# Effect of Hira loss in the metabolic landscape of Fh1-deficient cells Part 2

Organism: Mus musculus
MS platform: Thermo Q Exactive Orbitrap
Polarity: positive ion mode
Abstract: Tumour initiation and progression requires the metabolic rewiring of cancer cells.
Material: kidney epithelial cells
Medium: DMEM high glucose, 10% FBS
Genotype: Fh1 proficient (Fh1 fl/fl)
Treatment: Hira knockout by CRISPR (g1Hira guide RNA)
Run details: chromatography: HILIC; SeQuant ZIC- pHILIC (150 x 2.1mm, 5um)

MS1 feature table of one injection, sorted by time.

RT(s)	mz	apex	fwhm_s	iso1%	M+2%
71	755.496	4.5e5	10	-	-
71	504.322	4.1e5	6	-	-
71	789.039	3.5e5	12	-	-
71	644.583	2.2e5	5	-	-
73	840.646	1.2e6	15	53	-
73	780.589	1.0e6	10	-	-
73	697.454	1.0e6	14	79	-
73	792.554	9.7e5	13	44	-
73	87.511	8.9e5	15	-	-
73	763.493	8.0e5	11	123	-
73	738.507	7.8e5	10	-	-
73	700.528	7.6e5	10	36	-
73	854.576	7.3e5	9	60	-
73	702.541	7.0e5	13	42	-
73	765.526	6.8e5	11	-	-
73	688.492	6.5e5	18	-	-
73	860.616	6.4e5	10	-	-
73	698.512	6.1e5	16	-	-
73	587.388	5.2e5	10	-	-
73	795.573	5.1e5	15	-	-
73	689.457	5.1e5	10	-	-
73	830.572	4.9e5	7	-	-
73	826.543	4.3e5	6	-	-
73	856.585	3.9e5	10	-	-
73	89.842	3.6e5	9	-	-
73	84.060	3.5e5	15	-	-
73	86.950	3.0e5	16	-	-
73	89.841	2.2e5	9	-	-
74	84.397	1.2e6	15	-	-
74	680.481	1.2e6	10	66	-
74	822.636	1.2e6	13	42	-
74	719.468	1.1e6	10	106	-
74	653.428	1.1e6	11	69	-
74	631.414	9.5e5	10	54	-
74	494.348	9.2e5	11	-	-
74	785.508	8.3e5	15	79	-
74	824.653	7.9e5	10	-	-
74	87.176	7.5e5	15	-	-
74	733.487	7.3e5	7	-	-
74	842.662	6.5e5	14	35	-
